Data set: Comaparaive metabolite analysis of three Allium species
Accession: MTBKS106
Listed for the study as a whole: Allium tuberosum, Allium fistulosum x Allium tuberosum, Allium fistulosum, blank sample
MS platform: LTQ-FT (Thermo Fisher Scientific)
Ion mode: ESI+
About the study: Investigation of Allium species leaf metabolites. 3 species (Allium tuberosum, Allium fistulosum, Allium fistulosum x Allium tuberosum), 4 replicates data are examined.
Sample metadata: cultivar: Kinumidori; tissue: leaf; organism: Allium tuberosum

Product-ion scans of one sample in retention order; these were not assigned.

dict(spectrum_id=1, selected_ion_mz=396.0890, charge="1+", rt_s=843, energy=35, data=[(160.0249, 4), (177.0126, 27), (208.9864, 4), (266.2421, 4), (267.1861, 12), (306.0819, 100), (338.1259, 2), (355.1390, 2)])

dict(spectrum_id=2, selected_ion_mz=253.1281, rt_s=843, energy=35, data=[(91.0867, 100), (97.0037, 6), (109.0823, 3), (120.1021, 12), (127.0611, 6), (133.0321, 8), (136.0080, 8), (145.1194, 14), (155.0751, 2), (163.0346, 38), (167.1862, 4), (168.9747, 9), (171.0536, 4), (182.2234, 44), (186.8441, 26), (192.9742, 5), (197.2482, 20), (199.0779, 6), (207.0854, 60), (208.1057, 64), (209.1150, 10), (211.1446, 23), (212.0979, 29), (217.0453, 22), (217.9051, 2), (220.2487, 2), (221.1768, 35), (223.2681, 4), (225.1190, 10), (230.1217, 5), (232.2374, 6), (235.1275, 77), (236.0695, 19), (237.0479, 86)])

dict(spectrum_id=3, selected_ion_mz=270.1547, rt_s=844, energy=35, data=[(225.1095, 2), (227.2839, 2), (229.1100, 3), (242.0989, 4), (252.9839, 100)])

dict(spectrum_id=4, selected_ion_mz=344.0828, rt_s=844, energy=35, data=[(103.0986, 5), (149.0517, 54), (160.0558, 4), (161.0062, 4), (178.1039, 67), (179.0596, 100)])

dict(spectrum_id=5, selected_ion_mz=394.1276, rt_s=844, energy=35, data=[(162.1320, 3), (230.0689, 6), (247.2000, 4), (248.0028, 11), (265.0972, 100), (319.1645, 6)])

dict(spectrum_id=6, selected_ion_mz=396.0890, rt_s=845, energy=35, data=[(160.0993, 4), (177.0169, 26), (209.0110, 4), (267.0134, 19), (306.0867, 100), (338.1198, 2), (355.0931, 3)])

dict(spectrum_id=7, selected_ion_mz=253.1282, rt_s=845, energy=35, data=[(83.0528, 3), (91.0761, 83), (115.0859, 3), (129.1492, 5), (136.1401, 12), (137.1293, 7), (145.0695, 17), (146.9572, 6), (150.9987, 10), (162.9835, 17), (165.0444, 3), (169.1612, 4), (180.9006, 6), (182.1375, 28), (186.8900, 7), (190.9029, 4), (193.1679, 7), (197.1130, 20), (198.9268, 12), (207.0730, 54), (208.0888, 78), (209.0120, 5), (211.1656, 13), (212.0952, 25), (216.9573, 21), (221.1462, 24), (223.1432, 4), (225.1324, 21), (229.9160, 4), (235.2492, 75), (236.0923, 8), (237.0178, 100), (238.0711, 8), (239.8603, 4), (244.0809, 76), (245.1376, 3)])

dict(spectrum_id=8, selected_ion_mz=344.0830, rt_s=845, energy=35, data=[(103.0409, 5), (149.0852, 45), (160.0270, 4), (161.1059, 3), (178.0278, 60), (179.0098, 100)])

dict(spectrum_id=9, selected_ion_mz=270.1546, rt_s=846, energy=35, data=[(90.9556, 3), (182.0499, 3), (225.1694, 3), (225.8533, 2), (229.0727, 5), (242.0681, 4), (252.2960, 24), (252.9106, 100), (261.0745, 3)])

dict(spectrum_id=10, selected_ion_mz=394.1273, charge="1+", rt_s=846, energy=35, data=[(162.0794, 4), (230.0360, 7), (247.2468, 5), (248.0806, 11), (265.0691, 100), (319.1715, 5)])

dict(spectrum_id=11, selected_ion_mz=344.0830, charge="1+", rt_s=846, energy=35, data=[(149.0398, 51), (160.1420, 5), (161.1083, 3), (178.1028, 74), (179.0439, 100)])

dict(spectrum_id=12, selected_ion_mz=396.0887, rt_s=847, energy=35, data=[(159.9903, 4), (177.0857, 27), (208.9905, 3), (265.1311, 4), (266.2423, 8), (267.0712, 19), (306.0931, 100), (355.1310, 4)])

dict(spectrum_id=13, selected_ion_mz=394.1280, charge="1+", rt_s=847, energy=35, data=[(162.0560, 4), (230.1061, 6), (247.0956, 3), (247.9645, 12), (265.0768, 100), (319.1142, 5)])

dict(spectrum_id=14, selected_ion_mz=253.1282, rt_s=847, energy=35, data=[(73.0505, 10), (85.0605, 5), (90.9894, 71), (97.0881, 5), (133.0325, 3), (136.1048, 22), (137.1638, 8), (141.0305, 3), (145.1180, 14), (149.1408, 4), (151.0318, 13), (161.1675, 3), (163.1930, 29), (179.2269, 10), (181.1533, 4), (182.1030, 25), (187.2381, 4), (189.1543, 5), (193.0273, 10), (197.0761, 21), (199.0149, 8), (207.0999, 51), (208.1813, 85), (209.0879, 14), (211.1765, 18), (212.0862, 33), (217.1895, 22), (221.0275, 44), (223.2627, 5), (225.1646, 20), (228.7500, 8), (229.8010, 7), (235.1278, 100), (237.1133, 99), (238.2943, 11), (244.0019, 90)])

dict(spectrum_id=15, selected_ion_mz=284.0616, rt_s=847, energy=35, data=[(105.1120, 8), (116.1076, 3), (117.0916, 11), (120.1219, 2), (145.0628, 7), (162.0652, 29), (163.0542, 100), (195.1293, 27), (238.0043, 4), (265.2147, 5), (266.1430, 5), (266.8734, 3), (268.0211, 5)])

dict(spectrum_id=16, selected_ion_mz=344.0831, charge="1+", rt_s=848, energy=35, data=[(149.0412, 49), (160.0502, 5), (161.0309, 3), (178.1038, 62), (179.0620, 100)])

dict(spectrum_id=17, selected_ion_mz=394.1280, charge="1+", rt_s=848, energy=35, data=[(162.1082, 3), (230.0218, 6), (247.0932, 4), (248.0688, 12), (265.0520, 100), (319.0257, 4)])

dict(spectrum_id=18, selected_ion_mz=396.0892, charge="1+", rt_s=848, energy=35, data=[(160.0447, 3), (177.0987, 25), (209.0636, 3), (265.0622, 9), (266.0893, 16), (267.1148, 29), (306.0753, 100), (355.0000, 3)])

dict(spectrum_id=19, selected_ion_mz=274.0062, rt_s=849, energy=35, data=[(87.9823, 6), (119.9530, 3), (126.0835, 5), (128.9055, 10), (145.0788, 7), (153.9907, 3), (175.1708, 14), (188.1115, 4), (189.1646, 3), (191.2376, 4), (199.9389, 7), (202.1766, 3), (203.1166, 37), (206.1044, 3), (210.1423, 10), (212.1208, 4), (213.2158, 5), (214.0780, 7), (216.1342, 3), (222.0460, 5), (228.0485, 43), (230.2344, 24), (232.2539, 28), (232.9923, 49), (234.1167, 9), (241.1182, 6), (242.1302, 7), (246.1736, 56), (247.9141, 11), (255.1740, 54), (256.1867, 100), (257.0536, 12), (258.8765, 15), (264.7775, 19), (266.0323, 13), (271.8271, 3)])

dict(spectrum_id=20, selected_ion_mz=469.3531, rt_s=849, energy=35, data=[(156.1683, 4), (189.1244, 3), (259.8931, 4), (264.0496, 4), (277.2116, 3), (287.3508, 4), (289.1166, 3), (307.3435, 17), (318.3845, 4), (323.2262, 4), (324.8590, 4), (335.0759, 72), (339.3669, 7), (349.0961, 6), (351.9812, 6), (356.9787, 3), (359.9790, 4), (363.2345, 15), (364.2350, 6), (377.1775, 15), (378.7567, 9), (381.0895, 4), (387.3424, 7), (402.0244, 5), (405.2189, 11), (406.0759, 6), (407.1770, 6), (413.2168, 3), (422.8889, 12), (425.3099, 11), (427.8820, 8), (432.9928, 10), (451.1259, 100), (452.0688, 15), (453.8590, 17), (454.9046, 6)])

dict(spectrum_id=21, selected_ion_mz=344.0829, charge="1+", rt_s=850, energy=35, data=[(103.0283, 5), (149.0920, 46), (160.0721, 5), (161.1243, 3), (178.0692, 62), (179.0659, 100)])

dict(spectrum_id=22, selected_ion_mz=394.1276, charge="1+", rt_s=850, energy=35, data=[(162.0756, 3), (230.0410, 7), (247.2204, 5), (248.0042, 11), (265.0830, 100), (319.1280, 4)])

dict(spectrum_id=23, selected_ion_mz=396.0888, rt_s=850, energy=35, data=[(160.0819, 4), (177.1011, 25), (209.0255, 4), (231.1286, 3), (232.0497, 2), (248.1435, 3), (249.0503, 5), (250.1230, 6), (265.0813, 20), (266.0792, 38), (267.1552, 48), (306.0592, 100), (320.1928, 2), (321.1106, 2), (355.1921, 3), (366.0658, 2)])

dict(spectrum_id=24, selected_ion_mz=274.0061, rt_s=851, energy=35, data=[(110.9501, 12), (135.1377, 10), (150.0356, 5), (153.1632, 4), (157.1786, 31), (157.9823, 6), (160.1285, 4), (167.9438, 10), (172.0015, 5), (175.1959, 10), (197.8777, 5), (201.2102, 28), (202.0323, 6), (203.1190, 22), (204.0748, 7), (206.9372, 8), (209.9114, 8), (212.0690, 11), (218.2395, 9), (228.1456, 95), (230.0511, 71), (231.0217, 6), (232.1752, 46), (232.9872, 46), (234.1391, 4), (237.2904, 30), (246.0713, 100), (252.0928, 10), (253.1177, 6), (254.1427, 12), (256.2090, 99), (257.2315, 33), (258.1039, 12), (259.0558, 26), (264.8104, 16), (271.9890, 12)])

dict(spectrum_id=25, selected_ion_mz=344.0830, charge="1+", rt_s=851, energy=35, data=[(103.0322, 4), (148.9743, 48), (160.0338, 4), (161.1122, 3), (178.0100, 61), (178.9897, 100)])

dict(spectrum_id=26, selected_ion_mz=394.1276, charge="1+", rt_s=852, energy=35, data=[(162.1474, 4), (230.0311, 8), (247.1853, 4), (248.1122, 11), (265.0542, 100), (319.0643, 5), (376.2336, 2)])

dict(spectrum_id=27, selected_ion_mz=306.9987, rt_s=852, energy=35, data=[(130.1294, 7), (217.0942, 4), (242.7547, 3), (261.1888, 4), (264.9146, 2), (266.0231, 100), (283.3398, 4), (284.0521, 3), (288.9380, 7)])

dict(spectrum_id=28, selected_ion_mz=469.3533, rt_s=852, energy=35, data=[(156.0707, 4), (172.0280, 3), (247.7453, 4), (256.7626, 4), (277.0550, 5), (288.1031, 4), (290.0967, 6), (306.2639, 7), (307.1554, 23), (322.3024, 6), (332.1046, 5), (335.1086, 26), (337.1411, 5), (342.6605, 8), (351.0392, 8), (353.9150, 10), (363.1935, 20), (371.1372, 3), (378.2960, 8), (379.1226, 4), (393.1643, 3), (393.9486, 5), (394.8981, 10), (409.4274, 5), (414.1414, 5), (423.1023, 14), (425.2495, 7), (425.9964, 10), (428.1745, 15), (433.1833, 22), (436.9348, 3), (440.9305, 5), (448.8784, 6), (451.1080, 100), (452.2151, 11), (453.2029, 5)])

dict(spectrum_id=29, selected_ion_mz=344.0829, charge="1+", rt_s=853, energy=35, data=[(103.1338, 5), (149.0707, 51), (160.0465, 4), (161.1353, 3), (178.0769, 69), (179.0051, 100)])

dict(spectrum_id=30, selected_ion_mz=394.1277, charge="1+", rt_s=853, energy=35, data=[(162.1571, 4), (230.1617, 6), (247.1847, 5), (248.1296, 11), (265.0675, 100), (319.0595, 4)])
